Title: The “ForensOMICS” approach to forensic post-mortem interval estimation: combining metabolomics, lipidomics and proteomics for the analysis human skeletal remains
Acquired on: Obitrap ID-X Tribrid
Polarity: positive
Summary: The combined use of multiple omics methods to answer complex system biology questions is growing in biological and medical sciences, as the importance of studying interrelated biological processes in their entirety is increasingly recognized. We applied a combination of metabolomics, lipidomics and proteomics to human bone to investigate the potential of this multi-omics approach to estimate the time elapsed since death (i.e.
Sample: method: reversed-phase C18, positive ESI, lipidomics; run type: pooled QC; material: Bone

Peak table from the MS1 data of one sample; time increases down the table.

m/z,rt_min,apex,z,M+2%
855.743,12.08,7.5e5,-,-
832.632,12.08,3.8e5,-,-
576.410,12.08,3.7e5,-,-
704.541,12.08,3.5e5,-,-
932.824,12.09,4.0e5,-,-
948.799,12.10,1.9e6,-,-
940.828,12.10,1.5e6,1,-
893.697,12.10,7.2e5,-,-
976.831,12.10,3.9e5,-,-
949.800,12.11,2.1e6,-,-
896.767,12.11,1.8e6,1,-
919.711,12.11,7.9e5,1,29
918.807,12.11,6.2e5,-,-
1169.850,12.11,4.1e5,-,-
622.104,12.11,3.7e5,-,-
549.061,12.12,3.6e5,-,-
607.093,12.13,4.9e5,-,-
813.692,12.16,8.3e5,1,-
876.659,12.16,4.3e5,-,-
839.708,12.17,1.8e6,1,-
782.722,12.17,1.7e6,1,18
708.511,12.17,5.6e5,-,-
865.795,12.17,4.5e5,-,-
469.393,12.18,6.8e5,-,-
592.753,12.18,5.1e5,-,-
378.358,12.18,4.1e5,1,-
705.011,12.18,4.1e5,-,-
452.322,12.18,3.9e5,-,-
752.711,12.18,3.8e5,-,-
881.698,12.23,5.9e5,1,-
563.068,12.23,5.6e5,-,-
727.025,12.23,4.4e5,-,-
778.726,12.23,4.1e5,1,-
905.694,12.23,3.7e5,-,-
684.561,12.24,3.7e5,-,-
855.683,12.24,3.6e5,-,-
891.739,12.25,2.0e6,1,19
624.455,12.25,5.2e5,-,-
880.614,12.25,4.9e5,-,-
513.888,12.25,4.5e5,-,-
749.037,12.25,4.3e5,-,-
553.725,12.25,3.7e5,-,-
913.802,12.25,1.7e6,-,-
940.830,12.25,9.6e5,-,-
557.914,12.25,6.3e5,2,-
592.419,12.25,5.5e5,-,-
993.747,12.25,4.9e5,-,-
647.458,12.25,4.9e5,1,-
955.771,12.25,4.7e5,1,-
519.376,12.25,3.7e5,-,-
607.429,12.26,4.6e5,-,-
466.410,12.27,3.6e5,-,-
902.125,12.28,6.3e5,-,-
966.845,12.28,4.1e5,-,-
929.755,12.29,1.8e6,1,26
941.834,12.29,7.4e5,1,-
945.729,12.29,3.7e5,-,-
513.842,12.30,6.9e5,-,-
578.078,12.31,4.0e5,3,-
505.891,12.32,4.6e5,-,-
876.750,12.33,6.9e5,-,-
527.904,12.33,5.9e5,-,-
422.384,12.33,5.3e5,-,-
548.727,12.33,4.3e5,-,-
533.718,12.33,4.2e5,3,-
636.780,12.33,3.5e5,-,-
464.373,12.33,3.5e5,-,-
622.104,12.34,3.9e5,3,-
535.901,12.34,5.4e5,-,-
563.402,12.34,4.4e5,-,-
869.697,12.36,5.9e5,-,-
638.972,12.37,4.3e5,-,-
388.255,12.38,6.1e5,-,-
682.997,12.38,5.2e5,-,-
491.374,12.38,3.6e5,-,-
421.353,12.38,3.5e5,-,-
549.487,12.39,1.5e6,1,-
880.112,12.39,7.5e5,-,-
1168.846,12.39,5.5e5,-,-
865.594,12.39,4.4e5,-,-
827.709,12.40,1.6e6,1,-
849.848,12.40,1.2e6,-,-
891.816,12.40,8.7e5,-,-
1037.773,12.40,5.7e5,-,-
603.534,12.41,6.6e5,-,-
1140.818,12.41,4.4e5,-,-
577.518,12.42,1.1e6,-,-
646.468,12.42,6.6e5,-,-
858.100,12.42,1.4e6,-,-
557.915,12.42,3.5e5,-,-
867.541,12.43,1.8e6,-,-
575.503,12.43,1.7e6,1,-
855.787,12.43,9.4e5,-,-
948.721,12.43,8.2e5,-,-
883.138,12.44,1.4e6,-,-
893.227,12.44,1.2e6,-,-
908.469,12.44,1.2e6,-,-
821.566,12.44,9.4e5,2,-
879.609,12.44,9.1e5,-,-
909.483,12.44,8.2e5,-,-
628.463,12.44,7.1e5,-,-
844.085,12.44,6.5e5,-,-
526.394,12.44,6.0e5,-,-
716.514,12.44,4.9e5,-,-
800.558,12.45,6.3e5,-,-
601.518,12.46,1.5e6,1,-
442.337,12.47,6.3e5,-,-
843.582,12.49,6.2e5,-,-
895.712,12.50,7.8e5,1,-
931.842,12.51,1.6e6,1,-
535.901,12.51,5.9e5,-,-
1169.851,12.51,5.0e5,-,-
629.502,12.51,4.2e5,-,-
846.753,12.54,1.5e6,-,-
907.761,12.54,1.3e6,-,-
898.783,12.54,1.1e6,-,-
1055.897,12.54,7.1e5,1,-
922.731,12.54,6.0e5,-,-
882.115,12.54,5.2e5,-,-
505.891,12.54,5.1e5,-,-
921.729,12.55,5.7e5,-,-
950.814,12.57,8.0e5,1,-
708.511,12.58,5.9e5,-,-
830.758,12.58,5.9e5,1,-
804.742,12.58,4.2e5,1,-
524.373,12.58,3.9e5,3,-
866.097,12.58,3.8e5,-,-
749.037,12.59,4.2e5,-,-
978.846,12.60,4.1e5,-,-
607.428,12.60,3.9e5,-,-
856.774,12.60,9.8e5,1,-
604.581,12.60,4.7e5,1,-
772.613,12.60,4.4e5,-,-
872.768,12.61,1.2e6,1,-
846.753,12.61,7.9e5,-,-
834.752,12.61,4.2e5,1,-
878.640,12.62,3.8e5,-,-
814.575,12.63,7.5e5,-,-
527.904,12.63,6.6e5,-,-
469.393,12.63,6.5e5,-,-
646.468,12.63,6.4e5,-,-
624.455,12.63,6.2e5,-,-
1168.847,12.63,5.7e5,-,-
904.691,12.63,5.5e5,-,-
680.479,12.63,5.4e5,-,-
902.125,12.63,5.0e5,-,-
778.546,12.63,4.8e5,-,-
923.637,12.63,4.6e5,2,-
880.613,12.63,4.3e5,-,-
1037.773,12.63,4.2e5,1,-
620.436,12.63,3.7e5,-,-
820.598,12.63,3.7e5,-,-
666.130,12.63,3.5e5,-,-
980.861,12.64,1.6e6,1,29
841.724,12.64,1.5e6,1,-
931.770,12.64,1.0e6,1,-
860.768,12.64,5.1e5,1,-
876.749,12.64,4.1e5,-,-
865.594,12.64,3.6e5,1,-
883.713,12.65,6.2e5,1,-
781.746,12.65,5.0e5,-,-
553.725,12.65,4.3e5,-,-
886.783,12.66,4.4e5,1,-
780.743,12.68,8.9e5,-,-
607.094,12.68,3.7e5,-,-
943.849,12.69,1.4e6,-,-
577.743,12.69,4.5e5,-,-
378.358,12.69,4.1e5,-,-
592.419,12.69,3.7e5,-,-
806.758,12.71,1.1e6,1,-
832.774,12.71,1.1e6,1,-
909.728,12.71,4.8e5,-,-
919.770,12.71,4.1e5,1,-
942.846,12.73,1.9e6,-,-
563.068,12.73,5.2e5,3,-
859.792,12.73,4.7e5,-,-
422.384,12.73,4.5e5,-,-
513.888,12.73,4.4e5,-,-
535.400,12.73,7.4e5,-,-
834.787,12.73,6.4e5,-,-
860.803,12.73,5.2e5,1,-
548.393,12.73,4.9e5,3,-
572.432,12.73,4.5e5,-,-
884.804,12.73,4.3e5,-,-
660.985,12.73,3.9e5,-,-
592.753,12.73,3.9e5,-,-
647.458,12.75,4.7e5,1,-
464.373,12.75,3.5e5,-,-
875.746,12.77,1.7e6,1,-
491.374,12.77,3.6e5,-,-
527.402,12.78,9.8e5,-,-
931.770,12.78,9.5e5,1,20
858.789,12.78,7.8e5,-,-
940.830,12.78,5.0e5,1,-
419.316,12.78,5.0e5,-,-
548.503,12.78,4.0e5,1,-
621.770,12.78,4.0e5,-,-
533.718,12.78,3.9e5,-,-
466.410,12.78,3.7e5,-,-
578.078,12.81,3.9e5,-,-
923.743,12.81,5.8e5,1,-
924.137,12.83,4.4e5,-,-
1008.738,12.83,4.4e5,-,-
1140.816,12.83,4.3e5,-,-
973.888,12.84,3.8e5,-,-
873.771,12.85,4.5e5,-,-
884.151,12.86,6.9e5,-,-
869.538,12.86,6.5e5,-,-
902.708,12.87,2.0e6,-,-
1081.797,12.87,4.4e5,-,-
902.899,12.88,1.8e6,-,-
578.522,12.88,1.2e6,-,-
854.797,12.88,1.1e6,-,-
816.638,12.88,5.7e5,-,-
1124.823,12.89,6.9e5,-,-
835.583,12.90,1.3e6,-,-
881.816,12.90,1.0e6,-,-
877.931,12.90,8.7e5,-,-
1080.797,12.90,8.0e5,-,-
947.870,12.90,5.9e5,-,-
959.880,12.90,5.9e5,-,-
756.531,12.90,5.8e5,-,-
551.502,12.90,4.2e5,-,-
855.739,12.91,1.7e6,1,-
604.537,12.91,1.4e6,-,-
903.712,12.91,1.3e6,-,-
901.623,12.91,6.0e5,-,-
993.744,12.91,4.7e5,-,-
878.642,12.91,4.5e5,-,-
876.478,12.91,4.3e5,-,-
689.523,12.91,4.3e5,-,-
933.857,12.96,1.9e6,-,-
903.712,12.96,9.3e5,-,-
421.352,12.96,4.3e5,-,-
943.841,12.96,4.0e5,-,-
900.799,12.97,1.8e6,1,-
848.768,12.97,1.4e6,1,-
872.768,12.97,7.7e5,-,-
897.730,12.97,7.7e5,1,-
846.753,12.97,5.0e5,-,-
924.641,12.97,3.8e5,-,-
898.782,12.97,3.7e5,-,-
883.760,12.99,1.3e6,-,-
923.743,12.99,8.8e5,1,-
958.873,12.99,8.7e5,-,-
933.786,12.99,4.7e5,1,-
865.594,12.99,4.2e5,-,-
1169.850,12.99,4.0e5,-,-
621.770,12.99,3.8e5,-,-
965.719,12.99,3.8e5,-,-
910.819,13.00,1.1e6,1,-
858.601,13.00,8.7e5,-,-
1008.738,13.00,5.2e5,-,-
744.582,13.00,4.9e5,-,-
861.668,13.00,4.8e5,-,-
1140.817,13.00,4.8e5,1,-
1037.773,13.00,4.6e5,-,-
1081.798,13.00,4.6e5,-,-
945.648,13.00,4.5e5,-,-
666.616,13.00,3.9e5,1,-
636.444,13.00,3.5e5,3,-
806.758,13.02,5.9e5,1,-
607.429,13.02,5.2e5,-,-
822.572,13.02,4.2e5,-,-
956.860,13.02,2.1e6,1,-
884.804,13.02,1.6e6,1,-
838.784,13.02,1.6e6,1,21
912.833,13.02,4.3e5,-,-
880.613,13.02,3.7e5,-,-
832.774,13.08,1.3e6,1,-
862.783,13.10,1.5e6,1,-
888.799,13.10,1.1e6,1,-
982.877,13.10,9.8e5,1,33
921.786,13.11,6.3e5,1,31
535.901,13.11,5.9e5,-,-
911.744,13.11,4.6e5,-,-
869.755,13.12,1.5e6,-,-
880.614,13.12,4.0e5,-,-
470.350,13.12,3.6e5,-,-
870.758,13.15,9.3e5,1,-
942.845,13.16,3.7e5,-,-
782.758,13.18,8.2e5,1,21
888.834,13.19,1.9e6,1,-
886.820,13.19,1.9e6,1,-
914.850,13.19,6.2e5,1,-
865.760,13.19,4.5e5,1,-
466.410,13.19,3.9e5,-,-
839.744,13.19,5.1e5,1,21
708.511,13.22,5.4e5,-,-
548.393,13.23,4.8e5,-,-
563.068,13.23,4.8e5,-,-
910.820,13.23,3.5e5,-,-
647.458,13.24,6.0e5,1,-
464.373,13.24,5.3e5,-,-
548.503,13.25,3.7e5,1,-
422.384,13.27,5.1e5,-,-
951.774,13.30,4.4e5,1,-
860.665,13.31,6.2e5,-,-
519.377,13.31,4.0e5,-,-
793.063,13.31,3.6e5,-,-
925.760,13.32,1.1e6,-,-
972.891,13.32,6.4e5,1,-
924.138,13.32,4.7e5,-,-
1125.825,13.32,4.5e5,-,-
488.358,13.32,3.7e5,-,-
378.330,13.32,3.6e5,-,-
815.075,13.32,3.5e5,-,-
961.892,13.34,7.2e5,-,-
912.835,13.34,6.5e5,1,-
992.743,13.34,6.1e5,-,-
638.973,13.34,5.0e5,-,-
945.649,13.34,4.4e5,-,-
1008.739,13.34,4.2e5,-,-
821.569,13.35,8.0e5,2,-
878.714,13.35,6.5e5,-,-
605.550,13.35,6.4e5,1,-
920.685,13.35,4.5e5,1,-
1169.852,13.35,4.1e5,-,-
955.842,13.35,3.9e5,-,-
975.903,13.35,3.8e5,1,-
865.595,13.35,3.7e5,2,-
593.088,13.36,4.0e5,-,-
570.420,13.36,3.6e5,-,-
897.210,13.37,5.8e5,1,-
912.549,13.38,5.6e5,-,-
913.564,13.38,4.6e5,-,-
871.519,13.38,3.7e5,-,-
899.745,13.39,4.5e5,-,-
1096.790,13.39,3.6e5,1,-
926.763,13.43,6.0e5,-,-
848.767,13.43,4.5e5,-,-
938.851,13.46,4.3e5,1,-
696.664,13.49,4.5e5,-,-
913.839,13.50,3.6e5,-,-
834.790,13.51,1.4e6,1,-
668.633,13.51,5.5e5,1,-
903.818,13.53,8.8e5,-,-
850.783,13.53,5.7e5,-,-
369.352,13.54,1.4e6,1,-
914.850,13.54,5.4e5,1,-
891.776,13.54,3.5e5,1,-
866.815,13.54,8.4e5,1,21
944.862,13.54,5.4e5,1,-
747.566,13.54,5.3e5,-,-
1037.773,13.54,4.2e5,-,-
568.400,13.54,3.6e5,-,-
946.876,13.59,1.2e6,1,27
897.785,13.59,3.7e5,-,-
846.752,13.62,1.6e6,1,-
898.785,13.62,1.6e6,1,-
930.845,13.62,1.5e6,1,-
822.752,13.62,1.2e6,-,-
928.830,13.62,1.1e6,1,-
820.737,13.62,9.5e5,-,-
881.754,13.62,5.5e5,-,-
879.739,13.62,4.8e5,-,-
867.775,13.63,1.0e6,1,15
810.790,13.66,1.5e6,1,-
916.867,13.66,1.1e6,1,-
841.760,13.66,8.7e5,1,16
893.791,13.66,3.6e5,1,-
850.782,13.69,1.3e6,1,-
872.768,13.69,1.3e6,1,-
846.752,13.69,9.4e5,1,-
822.752,13.69,6.6e5,-,-
820.738,13.69,5.8e5,-,-
429.373,13.70,5.3e5,-,-
875.746,13.70,4.0e5,1,-
986.908,13.78,9.9e5,1,29
984.893,13.79,8.6e5,1,-
877.803,13.81,1.2e6,-,-
937.818,13.81,1.1e6,1,20
848.768,13.81,7.4e5,-,-
911.802,13.85,1.9e6,1,24
948.893,13.85,5.0e5,1,20
927.776,13.86,4.3e5,1,-
872.769,13.94,3.6e5,-,-
888.836,13.98,8.9e5,1,-
862.820,13.98,7.1e5,1,-
872.768,14.03,1.6e6,1,-
850.782,14.03,1.6e6,1,12
898.784,14.03,1.2e6,1,-
846.752,14.03,1.1e6,1,-
930.845,14.03,1.0e6,1,-
822.752,14.03,8.1e5,-,-
928.830,14.03,6.6e5,1,-
636.445,14.03,5.6e5,-,-
820.737,14.03,5.5e5,-,-
916.867,14.05,4.7e5,-,-
946.878,14.05,4.1e5,1,-
920.862,14.06,5.3e5,1,-
918.882,14.10,1.0e6,1,-
838.821,14.13,6.7e5,1,17
986.909,14.23,8.6e5,1,-
960.894,14.27,1.9e6,1,-
988.922,14.27,8.2e5,1,18
934.878,14.28,1.8e6,1,-
908.862,14.33,8.3e5,1,23
918.883,14.55,3.7e5,1,-
892.867,14.58,5.9e5,1,-
